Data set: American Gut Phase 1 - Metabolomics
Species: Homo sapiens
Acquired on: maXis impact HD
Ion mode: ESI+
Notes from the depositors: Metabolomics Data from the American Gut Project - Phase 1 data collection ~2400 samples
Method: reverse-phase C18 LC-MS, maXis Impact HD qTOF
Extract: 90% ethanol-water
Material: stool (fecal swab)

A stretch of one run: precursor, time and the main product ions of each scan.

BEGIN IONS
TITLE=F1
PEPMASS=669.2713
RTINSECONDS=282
89.0586 128
133.0856 167
169.1223 145
177.1167 131
227.1236 116
265.1712 119
489.2084 153
562.3304 139
667.3446 139
669.2676 999
END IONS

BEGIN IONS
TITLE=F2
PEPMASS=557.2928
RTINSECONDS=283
80.0526 93
133.0795 72
210.1166 74
425.2277 82
435.2122 104
458.2695 89
512.1372 93
555.2394 74
555.2928 117
557.2966 999
END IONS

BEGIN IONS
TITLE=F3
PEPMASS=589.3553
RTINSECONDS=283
187.1559 101
188.1031 86
226.1923 190
242.1865 93
315.0879 93
559.2958 86
587.0557 118
587.3389 111
587.4075 145
589.3566 999
END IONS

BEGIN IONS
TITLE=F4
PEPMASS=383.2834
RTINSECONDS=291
171.1382 999
172.1416 106
365.2546 122
END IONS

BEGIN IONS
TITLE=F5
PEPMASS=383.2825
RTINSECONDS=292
171.1387 999
172.1411 151
365.2520 95
END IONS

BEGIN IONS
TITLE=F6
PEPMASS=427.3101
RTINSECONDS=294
171.1381 999
172.1429 116
409.2787 165
END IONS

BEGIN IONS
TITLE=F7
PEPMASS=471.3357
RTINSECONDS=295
171.1381 999
172.1416 102
453.3060 169
END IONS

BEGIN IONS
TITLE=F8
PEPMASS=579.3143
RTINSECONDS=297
171.1397 39
237.1683 17
251.0836 17
321.1215 15
401.2838 34
501.3065 15
562.3123 17
576.3147 41
577.3212 352
579.3151 999
END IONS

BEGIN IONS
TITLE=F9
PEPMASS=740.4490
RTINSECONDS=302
171.1405 25
172.1417 14
595.3319 40
740.4482 999
END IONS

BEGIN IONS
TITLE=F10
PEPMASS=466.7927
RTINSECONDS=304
89.0583 159
124.0822 84
133.0868 127
171.1375 999
172.1431 144
177.1100 109
295.1839 89
391.1459 117
407.2025 144
409.1590 78
END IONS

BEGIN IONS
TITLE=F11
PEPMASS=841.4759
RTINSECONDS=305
653.6335 65
687.3879 60
728.7145 72
737.7606 59
759.5714 59
781.3267 82
783.3467 78
838.5142 96
839.4988 119
841.4838 999
END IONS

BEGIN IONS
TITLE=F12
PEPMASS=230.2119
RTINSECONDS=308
90.0543 47
95.0859 20
184.2057 75
187.0920 20
202.2165 309
203.2244 20
212.1722 14
212.2005 109
230.2129 999
END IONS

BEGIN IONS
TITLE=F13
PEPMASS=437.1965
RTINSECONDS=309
89.0586 64
113.0191 62
166.0896 62
313.0313 66
355.1300 62
407.1150 93
410.1399 70
414.1724 112
430.1368 77
437.1940 999
END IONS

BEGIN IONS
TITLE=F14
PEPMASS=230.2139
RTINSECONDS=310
130.0759 152
173.0067 76
174.7846 149
184.2123 96
184.9660 83
186.1087 106
202.2172 794
203.2199 139
212.1998 251
230.2106 999
END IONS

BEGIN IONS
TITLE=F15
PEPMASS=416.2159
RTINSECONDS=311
107.0852 49
119.0850 999
120.0893 102
135.0792 102
281.1376 43
391.1581 41
END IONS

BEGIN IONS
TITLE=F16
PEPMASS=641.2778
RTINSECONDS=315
199.1503 78
259.1699 69
519.2579 86
521.2405 113
522.2369 62
579.2712 60
581.2588 266
638.3000 59
639.3020 460
641.2819 999
END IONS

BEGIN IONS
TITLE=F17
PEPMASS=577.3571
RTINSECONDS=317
98.9832 129
174.8065 74
243.1600 81
275.2066 125
478.2633 77
515.2672 103
533.4003 81
574.3591 110
575.3593 151
577.3558 999
END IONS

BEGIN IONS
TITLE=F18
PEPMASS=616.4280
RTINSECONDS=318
212.9148 481
245.9373 999
247.9325 621
269.9394 471
287.9485 645
289.9416 578
351.9552 464
393.9713 531
413.9798 699
540.0083 785
END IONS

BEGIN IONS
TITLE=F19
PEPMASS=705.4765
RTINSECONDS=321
134.0908 57
195.1386 65
243.2086 55
275.1936 64
339.2653 115
357.2796 999
358.2832 236
375.2893 102
541.3280 50
703.4267 191
END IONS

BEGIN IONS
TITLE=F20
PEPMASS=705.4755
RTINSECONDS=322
339.2668 102
357.2790 999
358.2820 314
359.2853 64
375.2907 61
703.4187 46
END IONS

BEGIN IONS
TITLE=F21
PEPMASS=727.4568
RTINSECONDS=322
323.2641 128
415.2807 999
416.2892 175
433.2948 129
434.2930 103
666.3232 78
723.4081 65
724.4130 282
725.3338 271
725.4157 73
END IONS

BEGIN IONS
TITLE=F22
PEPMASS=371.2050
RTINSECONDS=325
94.0305 10
163.1523 10
166.9442 10
251.1877 9
261.1058 11
285.1821 10
329.1968 9
346.2106 21
369.2293 19
371.2049 999
END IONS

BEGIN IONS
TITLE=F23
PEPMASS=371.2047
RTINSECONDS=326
121.0996 23
137.1047 15
197.0602 16
251.1989 11
267.1500 13
283.1737 13
346.2146 38
347.2111 12
358.0096 17
371.2037 999
END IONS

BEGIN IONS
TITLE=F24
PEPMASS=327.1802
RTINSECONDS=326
91.0541 145
109.0642 56
117.0663 96
171.0081 135
185.0243 63
199.0452 86
207.1671 65
287.1339 107
309.2097 63
327.1794 999
END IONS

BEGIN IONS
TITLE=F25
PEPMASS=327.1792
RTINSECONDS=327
91.0532 221
149.1354 63
181.0168 63
185.0219 120
189.1682 72
207.1813 95
235.1427 65
259.2333 72
303.1282 86
327.1788 999
END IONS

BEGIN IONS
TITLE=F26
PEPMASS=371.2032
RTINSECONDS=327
81.0704 60
111.0433 55
136.9866 64
249.1889 57
266.2269 57
271.1602 64
309.2149 69
313.2716 62
346.2095 71
371.2044 999
END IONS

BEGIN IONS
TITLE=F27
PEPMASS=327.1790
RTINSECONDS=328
81.0753 107
91.0530 424
122.1045 119
131.0858 101
159.0061 94
171.0031 107
177.1072 104
208.1813 185
255.1820 232
327.1808 999
END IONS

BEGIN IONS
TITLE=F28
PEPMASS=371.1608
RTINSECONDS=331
80.0569 97
81.0685 79
91.0581 94
140.0936 168
159.0217 110
177.1084 94
240.9825 82
252.2047 104
346.2195 94
371.1622 999
END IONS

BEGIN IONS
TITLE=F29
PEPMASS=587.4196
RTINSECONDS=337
89.0598 40
133.0855 53
199.1697 999
200.1728 122
569.3899 125
587.4176 113
END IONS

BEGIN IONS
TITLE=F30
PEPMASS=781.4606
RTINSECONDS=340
135.1208 99
199.1654 76
315.1649 45
683.4276 49
696.9429 51
777.4894 104
778.5054 81
779.3915 53
779.5176 225
781.4552 999
END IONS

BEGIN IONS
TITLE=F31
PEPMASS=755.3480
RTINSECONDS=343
313.2157 154
513.2748 79
633.3218 173
635.3015 86
693.3442 167
694.3448 96
695.3156 196
752.4048 83
753.3659 746
755.3538 999
END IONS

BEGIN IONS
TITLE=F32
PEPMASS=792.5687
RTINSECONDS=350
89.0616 146
117.0925 123
133.0871 316
177.1138 102
342.7243 90
693.4806 236
694.4805 138
709.4402 119
790.5930 280
792.5695 999
END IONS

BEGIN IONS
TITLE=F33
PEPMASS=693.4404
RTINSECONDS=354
133.0854 64
166.0896 64
171.1178 65
213.1860 93
633.3307 72
637.3172 85
689.4479 111
690.4665 122
691.4504 153
693.4371 999
END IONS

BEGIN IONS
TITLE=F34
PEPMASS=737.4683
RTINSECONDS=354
133.0850 118
134.0863 87
135.0846 55
300.1875 53
363.2074 56
385.1828 51
733.4691 236
734.4703 310
735.4838 169
737.4658 999
END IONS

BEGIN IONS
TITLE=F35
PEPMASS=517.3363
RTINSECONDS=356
109.0982 86
203.1815 99
261.2244 69
275.1989 86
381.2682 58
441.2863 110
449.1705 58
454.1679 60
515.3557 63
517.3354 999
END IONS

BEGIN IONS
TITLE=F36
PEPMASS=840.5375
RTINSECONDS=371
133.0857 19
227.2007 36
228.2035 26
639.3591 30
836.5831 22
837.5047 50
838.0064 52
838.5079 31
840.5383 999
END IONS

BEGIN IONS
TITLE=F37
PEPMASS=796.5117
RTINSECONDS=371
133.0857 14
227.2007 24
228.2049 19
595.3291 30
792.5602 21
793.4772 33
793.9786 31
794.4727 13
796.5117 999
END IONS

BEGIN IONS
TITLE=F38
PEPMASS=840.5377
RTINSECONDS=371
133.0858 12
227.2006 32
228.2040 20
639.3575 24
836.5814 21
837.5056 21
838.0079 21
840.5379 999
END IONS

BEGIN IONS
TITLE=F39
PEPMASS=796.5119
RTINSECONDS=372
227.2010 22
228.2056 19
595.3276 30
792.5595 24
793.5595 12
796.5126 999
END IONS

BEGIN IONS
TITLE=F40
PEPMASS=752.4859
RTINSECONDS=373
227.2022 20
551.3046 31
752.4860 999
END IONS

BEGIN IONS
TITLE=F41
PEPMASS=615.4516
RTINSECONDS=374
89.0598 49
133.0862 59
227.2012 999
228.2048 149
597.4209 165
598.4245 60
615.4518 170
END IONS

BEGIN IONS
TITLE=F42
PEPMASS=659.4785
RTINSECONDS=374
89.0595 57
133.0857 59
227.2012 999
228.2047 155
641.4478 87
659.4774 153
END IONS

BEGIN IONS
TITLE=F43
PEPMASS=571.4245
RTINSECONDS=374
133.0858 41
227.2012 999
228.2050 171
553.3947 127
554.3982 48
571.4244 77
END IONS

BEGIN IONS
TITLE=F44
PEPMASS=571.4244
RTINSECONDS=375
133.0864 48
227.2012 999
228.2044 160
553.3956 187
554.3986 63
571.4253 121
END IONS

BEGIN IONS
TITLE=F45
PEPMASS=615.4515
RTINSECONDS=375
89.0595 45
133.0862 51
227.2011 999
228.2046 160
597.4208 111
615.4510 129
END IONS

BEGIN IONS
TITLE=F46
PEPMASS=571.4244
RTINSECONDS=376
89.0595 44
133.0862 41
227.2011 999
228.2044 161
553.3945 139
554.3988 48
571.4243 94
END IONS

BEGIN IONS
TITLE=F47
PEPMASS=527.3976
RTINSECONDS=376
227.2010 999
228.2043 154
509.3682 147
510.3719 47
527.3980 44
END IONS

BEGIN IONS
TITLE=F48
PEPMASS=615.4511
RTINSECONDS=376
89.0595 45
133.0865 56
227.2011 999
228.2047 161
597.4207 122
615.4508 132
END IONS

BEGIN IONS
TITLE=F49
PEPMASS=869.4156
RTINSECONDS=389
307.2430 90
308.2418 108
367.2615 107
569.3035 83
749.3718 154
809.3981 198
810.4053 145
865.5386 84
867.4451 376
869.4175 999
END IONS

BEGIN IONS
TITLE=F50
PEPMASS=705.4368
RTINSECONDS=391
115.0730 37
185.1318 40
221.1408 53
567.2990 38
583.3463 42
643.3710 62
701.4999 38
702.5407 41
703.4291 62
705.4418 999
END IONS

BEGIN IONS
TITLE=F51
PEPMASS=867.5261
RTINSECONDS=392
133.0843 32
227.2003 52
228.2078 76
698.7092 32
809.4354 31
863.5341 134
864.5237 45
865.5378 97
865.9905 39
867.5295 999
END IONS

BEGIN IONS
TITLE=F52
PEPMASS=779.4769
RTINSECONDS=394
227.2007 48
228.2076 26
661.3600 22
723.4074 26
775.4753 45
775.5270 63
776.4667 46
776.5090 42
777.4929 126
779.4782 999
END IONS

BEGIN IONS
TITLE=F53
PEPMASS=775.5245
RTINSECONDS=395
227.2005 999
228.2048 152
775.5201 197
END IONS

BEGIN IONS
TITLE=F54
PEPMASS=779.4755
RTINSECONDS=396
87.0445 28
133.0848 31
227.2022 108
228.2063 62
325.2740 46
775.5182 55
776.4677 33
776.5270 42
777.4848 46
779.4774 999
END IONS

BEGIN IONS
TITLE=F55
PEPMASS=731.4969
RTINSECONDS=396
227.2016 999
228.2052 119
731.4933 182
END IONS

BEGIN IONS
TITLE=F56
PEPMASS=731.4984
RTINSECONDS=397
227.2010 999
228.2046 153
731.4945 266
END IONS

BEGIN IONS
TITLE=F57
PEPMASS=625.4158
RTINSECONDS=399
227.2005 246
245.9379 52
246.9207 42
477.9867 49
540.0057 74
622.0289 999
623.0309 278
END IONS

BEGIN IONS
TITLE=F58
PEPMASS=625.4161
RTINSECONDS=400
227.2008 156
245.9373 55
247.9331 47
331.9528 40
540.0049 69
622.0298 999
623.0320 280
END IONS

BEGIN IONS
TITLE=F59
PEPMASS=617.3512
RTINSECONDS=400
245.9374 179
246.9215 128
287.9464 132
393.9726 117
475.9940 113
477.9893 116
540.0068 318
545.3286 117
558.0155 115
617.3501 999
END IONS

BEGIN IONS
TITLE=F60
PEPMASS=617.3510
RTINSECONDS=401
245.9386 119
267.9419 125
269.9389 119
393.9688 137
455.9861 135
475.9981 112
477.9884 148
540.0048 230
558.0207 138
617.3519 999
END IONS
